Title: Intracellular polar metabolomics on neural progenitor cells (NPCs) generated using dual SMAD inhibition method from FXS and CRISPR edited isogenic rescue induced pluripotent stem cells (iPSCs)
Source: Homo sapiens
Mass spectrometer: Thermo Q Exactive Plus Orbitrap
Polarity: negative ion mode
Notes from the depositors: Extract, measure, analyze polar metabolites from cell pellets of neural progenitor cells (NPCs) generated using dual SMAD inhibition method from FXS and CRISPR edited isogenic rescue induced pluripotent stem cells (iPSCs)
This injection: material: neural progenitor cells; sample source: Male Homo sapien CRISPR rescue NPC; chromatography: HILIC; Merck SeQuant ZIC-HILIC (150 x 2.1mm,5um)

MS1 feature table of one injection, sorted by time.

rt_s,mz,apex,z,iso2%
687,140.045,1.2e5,-,-
687,89.013,1.2e5,-,-
687,176.046,1.2e5,-,-
687,212.094,1.2e5,-,-
687,172.051,1.2e5,-,-
687,203.093,1.2e5,-,-
687,165.077,1.1e5,-,-
687,199.073,1.1e5,-,-
687,170.045,1.1e5,-,-
687,110.043,1.1e5,-,-
687,118.003,1.0e5,-,-
687,213.078,1.0e5,-,-
687,162.030,9.7e4,-,-
687,191.093,9.0e4,-,-
687,185.046,8.4e4,-,-
687,267.100,8.4e4,-,-
687,149.035,8.1e4,-,-
687,171.077,7.4e4,-,-
687,190.061,6.8e4,-,-
689,161.008,1.7e5,-,-
689,124.006,1.2e5,-,-
690,245.030,2.4e5,-,-
690,88.987,6.8e4,-,-
691,133.050,5.1e5,-,-
691,134.041,1.0e5,-,-
691,178.072,7.0e4,-,-
693,147.029,1.1e5,-,-
693,156.056,1.1e5,-,-
693,135.019,8.3e4,-,-
693,177.041,8.3e4,-,-
693,117.045,7.3e4,-,-
694,307.081,7.1e4,-,-
696,94.976,1.6e5,-,-
696,199.062,1.1e5,-,-
696,240.516,1.1e5,-,-
696,209.934,9.9e4,-,-
696,132.029,9.4e4,-,-
696,151.062,9.3e4,-,-
696,191.012,7.0e4,-,-
696,132.041,6.8e4,-,-
697,204.998,8.8e4,-,-
697,134.042,8.5e4,-,-
697,304.061,1.1e5,1,-
700,306.077,6.0e5,-,-
702,116.982,1.3e5,-,-
702,404.132,1.2e5,-,-
702,302.052,1.0e5,-,-
703,74.992,4.3e5,-,-
703,94.976,1.4e5,-,-
703,194.939,9.8e4,-,-
706,210.931,3.1e5,-,-
706,110.974,1.2e5,-,-
707,103.998,7.6e4,-,-
707,165.077,6.9e4,-,-
709,133.050,5.1e5,1,-
709,237.871,3.4e5,-,-
709,139.006,2.5e5,-,-
709,204.033,2.0e5,-,-
709,162.955,1.3e5,-,-
709,316.848,1.2e5,-,-
709,119.060,1.2e5,-,-
709,109.941,1.1e5,-,-
709,184.937,8.7e4,-,-
709,164.082,8.7e4,-,-
709,135.019,7.4e4,-,-
709,152.071,6.8e4,-,-
709,390.116,1.8e5,1,-
710,297.153,3.2e5,1,-
710,242.873,2.1e5,-,-
710,239.871,1.9e5,-,-
710,261.025,8.7e4,-,-
710,317.849,7.3e4,-,-
710,238.870,3.5e5,-,-
710,234.872,3.4e5,-,-
710,601.010,1.3e5,1,-
710,315.849,1.1e5,-,-
712,240.871,5.0e5,-,-
712,265.148,1.9e5,-,-
712,248.023,1.7e5,-,-
712,318.848,1.6e5,-,-
712,175.024,1.5e5,-,-
712,396.866,1.5e5,-,-
712,312.850,9.3e4,-,-
712,402.995,8.2e4,-,-
712,76.970,7.6e4,-,-
712,376.100,1.2e5,1,-
713,325.185,7.3e5,1,-
713,236.870,2.0e5,-,-
713,139.937,1.3e5,-,-
713,248.080,1.3e5,-,-
713,499.150,1.2e5,-,-
713,386.034,1.0e5,1,-
713,170.081,7.9e4,-,-
715,132.019,7.0e4,-,-
715,339.200,3.3e5,1,-
715,474.843,2.0e5,1,21
715,564.855,8.6e4,1,-
716,486.878,2.0e5,1,-
716,466.870,1.3e5,-,-
716,158.035,7.7e4,-,-
716,414.876,7.4e4,1,-
716,485.134,1.4e5,-,-
716,544.847,1.1e5,-,-
717,336.899,1.3e5,1,12
718,312.172,1.5e5,-,-
719,408.899,3.5e5,-,-
719,271.473,1.7e5,2,-
719,562.858,3.8e5,1,-
720,388.892,1.5e5,-,-
720,135.011,1.1e5,-,-
722,94.003,1.4e5,-,-
722,640.836,1.2e5,-,-
722,76.003,6.9e4,-,-
723,237.124,5.4e5,-,-
723,411.090,1.4e5,-,-
723,134.041,8.8e4,-,-
725,133.050,4.1e5,-,-
725,231.014,1.6e5,1,-
725,371.869,8.2e4,-,-
725,142.040,7.4e4,-,-
728,247.046,1.5e5,1,-
728,172.949,9.0e4,-,-
729,208.934,7.7e5,-,-
730,485.200,1.1e5,1,-
730,323.146,1.0e5,-,-
732,204.998,9.3e4,-,-
732,134.959,8.1e4,-,-
732,430.836,7.2e4,1,-
734,238.128,7.6e4,-,-
735,155.946,5.1e5,1,-
735,370.869,3.3e5,-,-
735,94.003,1.9e5,-,-
735,294.889,1.7e5,-,-
735,122.975,9.8e4,-,-
735,132.019,9.0e4,-,-
735,109.003,7.7e4,-,-
735,137.046,6.9e4,-,-
736,192.087,5.0e5,-,-
736,156.943,3.5e5,-,-
736,286.912,3.2e5,-,-
736,288.909,1.3e5,-,-
736,312.899,1.3e5,-,-
736,134.041,9.1e4,-,-
738,233.924,4.0e5,-,-
738,234.921,2.6e5,-,-
738,311.902,1.9e5,-,-
739,293.891,2.6e5,-,-
741,134.041,8.6e4,-,-
742,151.062,6.9e4,-,-
743,247.046,1.3e5,1,-
745,231.014,7.4e4,-,-
746,94.992,3.2e5,-,-
746,440.009,1.2e5,-,-
748,320.047,3.2e5,-,-
748,302.038,2.9e5,-,-
748,381.032,1.3e5,-,-
748,320.006,1.1e5,-,-
748,233.030,8.4e4,-,-
748,247.010,8.0e4,-,-
748,258.062,7.8e4,1,-
748,134.041,7.8e4,-,-
748,301.883,7.1e4,-,-
748,171.077,6.9e4,-,-
749,173.008,4.0e5,-,-
749,441.985,1.9e5,-,-
749,80.016,1.8e5,-,-
749,75.513,1.1e5,-,-
751,159.527,7.6e5,2,-
751,196.061,6.6e5,1,-
751,641.133,6.5e5,1,7
751,172.061,5.6e5,-,-
751,362.019,4.0e5,1,-
751,128.526,2.4e5,-,-
751,261.025,1.1e5,-,-
751,137.531,9.9e4,-,-
751,685.087,8.7e4,-,-
751,142.040,8.3e4,-,-
751,198.040,8.0e4,-,-
751,112.011,7.0e4,-,-
751,203.093,6.9e4,-,-
751,663.117,6.1e5,1,5
751,342.032,1.7e5,-,-
751,649.119,9.3e4,1,-
751,679.080,8.5e4,1,11
752,94.976,1.4e5,-,-
752,209.009,1.2e5,-,-
752,152.071,8.3e4,-,-
752,358.010,8.3e4,-,-
752,320.043,3.7e5,-,-
752,302.034,2.7e5,1,-
752,240.061,9.6e4,-,-
752,447.943,7.2e4,-,-
754,320.082,4.5e5,-,-
754,94.992,3.8e5,-,-
754,146.045,3.7e5,-,-
754,419.988,2.5e5,-,-
754,285.045,1.2e5,-,-
754,165.018,1.1e5,-,-
754,320.093,1.0e5,-,-
754,189.040,1.0e5,-,-
754,320.242,8.9e4,-,-
754,240.038,7.8e4,-,-
754,398.039,7.1e4,-,-
754,502.014,5.0e5,1,6
754,501.018,1.3e5,-,-
755,424.036,4.5e5,-,-
755,458.007,1.3e5,1,-
755,328.048,1.3e5,-,-
755,343.048,8.3e4,-,-
755,423.040,1.2e5,-,-
756,320.031,9.8e4,-,-
756,364.014,7.6e4,-,-
757,342.044,6.2e5,-,-
757,579.992,1.5e5,-,-
757,364.026,8.3e4,-,-
758,461.991,7.9e4,1,-
758,134.041,7.4e4,-,-
761,234.914,1.3e5,-,-
761,485.135,8.7e4,1,-
761,248.080,7.0e4,2,-
762,311.169,5.4e5,1,5
762,339.200,2.3e5,1,4
762,297.153,2.1e5,-,-
762,265.148,1.7e5,1,-
762,252.924,1.2e5,-,-
762,499.150,8.7e4,1,-
762,172.949,8.5e4,-,-
762,336.899,7.3e4,1,-
763,325.185,4.8e5,1,2
763,411.090,1.2e5,1,-
763,474.843,7.1e4,1,18
764,94.992,3.4e5,-,-
765,135.011,8.7e4,-,-
765,75.993,8.3e4,-,-
765,151.061,7.1e4,-,-
767,138.030,1.2e5,-,-
767,172.949,1.1e5,-,-
767,76.003,1.0e5,-,-
767,205.072,9.5e4,-,-
767,134.041,8.9e4,-,-
767,371.869,8.0e4,-,-
767,97.003,7.6e4,-,-
768,140.045,9.3e4,-,-
768,136.948,7.0e4,-,-
770,209.934,7.5e4,-,-
771,133.050,4.7e5,-,-
771,149.046,3.4e5,-,-
771,183.067,1.4e5,-,-
771,178.061,1.3e5,-,-
771,161.082,1.2e5,-,-
771,89.013,1.1e5,-,-
771,156.056,1.1e5,-,-
771,211.073,1.1e5,-,-
771,135.019,1.0e5,-,-
771,176.046,9.8e4,-,-
771,203.093,9.7e4,-,-
771,200.093,9.4e4,-,-
771,132.019,9.2e4,-,-
771,146.054,9.1e4,-,-
771,158.035,8.9e4,-,-
771,199.062,8.9e4,-,-
771,165.077,8.8e4,-,-
771,135.066,8.4e4,-,-
771,158.071,8.3e4,-,-
771,199.073,8.2e4,-,-
771,172.051,8.1e4,-,-
771,215.093,8.1e4,-,-
771,155.035,8.0e4,-,-
771,191.093,7.9e4,-,-
771,162.030,7.3e4,-,-
772,312.899,1.5e5,-,-
772,131.044,7.5e4,-,-
774,233.924,5.3e5,-,-
774,134.017,7.8e4,-,-
775,234.921,3.5e5,-,-
775,172.969,1.2e5,-,-
777,306.077,5.5e5,1,-
778,192.087,7.6e5,-,-
778,156.951,8.8e4,-,-
780,102.026,7.6e4,-,-
780,111.044,7.1e4,-,-
781,94.992,4.1e5,-,-
781,311.902,2.1e5,-,-
781,94.976,1.7e5,-,-
781,95.012,1.3e5,-,-
781,195.085,1.1e5,-,-
781,156.077,9.3e4,-,-
781,124.006,6.9e4,-,-
785,172.950,1.2e5,-,-
785,162.030,7.2e4,-,-
785,168.066,7.0e4,-,-
791,294.888,1.9e5,-,-
791,172.950,1.1e5,-,-
791,134.041,8.9e4,-,-
794,192.911,1.2e5,-,-
794,196.902,1.0e5,-,-
796,272.884,3.4e5,-,-
796,89.013,9.3e4,-,-
796,114.933,9.3e4,-,-
796,158.035,7.8e4,-,-
797,172.965,9.5e4,-,-
798,195.905,4.2e5,-,-
798,370.869,3.1e5,-,-
798,117.927,1.9e5,-,-
800,94.976,1.5e5,-,-
800,203.057,7.7e4,-,-
801,191.093,7.2e4,-,-
803,94.003,8.0e4,-,-
804,124.006,7.3e4,-,-
806,208.934,6.4e5,-,-
806,210.931,2.6e5,-,-
806,172.950,1.1e5,-,-
806,134.041,7.9e4,-,-
807,74.992,4.5e5,-,-
807,91.039,8.6e4,-,-
807,364.889,6.9e4,-,-
809,139.006,2.1e5,-,-
810,205.072,9.0e4,-,-
810,140.045,8.4e4,-,-
810,98.035,7.1e4,-,-
811,212.937,8.5e4,-,-
817,94.976,1.5e5,-,-
817,156.066,7.5e4,-,-
819,288.909,1.5e5,-,-
820,134.041,7.7e4,-,-
822,286.912,3.1e5,-,-
822,153.030,7.4e4,-,-
822,372.866,6.8e4,-,-
823,94.992,4.9e5,-,-
824,94.976,1.3e5,-,-
826,172.963,9.2e4,-,-
829,155.035,7.3e4,-,-
830,172.965,1.0e5,-,-
830,135.019,8.1e4,-,-
832,172.949,1.1e5,-,-
835,134.052,7.0e4,-,-
836,172.950,1.0e5,-,-
840,172.051,9.0e4,-,-
842,184.937,7.7e4,-,-
843,293.891,2.9e5,-,-
845,94.992,5.6e5,-,-
845,133.051,5.1e5,-,-
845,94.003,1.6e5,-,-
845,191.057,1.3e5,-,-
845,132.019,1.3e5,-,-
845,96.055,1.2e5,-,-
845,176.046,1.1e5,-,-
845,191.093,9.7e4,-,-
845,199.062,9.6e4,-,-
845,165.041,9.4e4,-,-
845,151.061,9.4e4,-,-
845,135.066,9.4e4,-,-
845,98.035,9.0e4,-,-
845,203.093,9.0e4,-,-
845,185.046,8.9e4,-,-
845,155.035,8.0e4,-,-
845,158.071,7.6e4,-,-
845,190.061,7.2e4,-,-
845,137.071,6.9e4,-,-
846,172.949,1.0e5,-,-
846,155.045,7.1e4,-,-
850,172.949,1.0e5,-,-
858,74.992,4.6e5,-,-
859,135.019,9.4e4,-,-
859,100.003,7.3e4,-,-
861,133.051,5.6e5,-,-
861,161.082,1.2e5,-,-
861,76.003,1.1e5,-,-
861,205.073,1.1e5,-,-
861,158.035,1.1e5,-,-
861,135.066,1.0e5,-,-
861,149.035,9.5e4,-,-
861,203.057,9.5e4,-,-
861,98.035,9.0e4,-,-
861,185.046,8.9e4,-,-
861,191.093,8.8e4,-,-
861,142.040,8.6e4,-,-
861,169.051,8.3e4,-,-
861,84.019,7.5e4,-,-
861,219.088,7.1e4,-,-
862,94.003,1.8e5,-,-
862,147.030,1.6e5,-,-
862,132.019,1.3e5,-,-
862,158.071,1.2e5,-,-
862,89.013,1.1e5,-,-
862,146.054,1.0e5,-,-
862,137.046,1.0e5,-,-
862,162.030,9.5e4,-,-
862,151.061,9.2e4,-,-
862,96.055,9.0e4,-,-
862,177.041,8.9e4,-,-
862,199.073,8.5e4,-,-
862,118.003,8.1e4,-,-
862,123.030,7.8e4,-,-
862,190.061,7.7e4,-,-
862,154.061,7.5e4,-,-
862,217.073,7.3e4,-,-
862,167.057,7.3e4,-,-
862,182.046,7.1e4,-,-
862,218.068,7.1e4,-,-
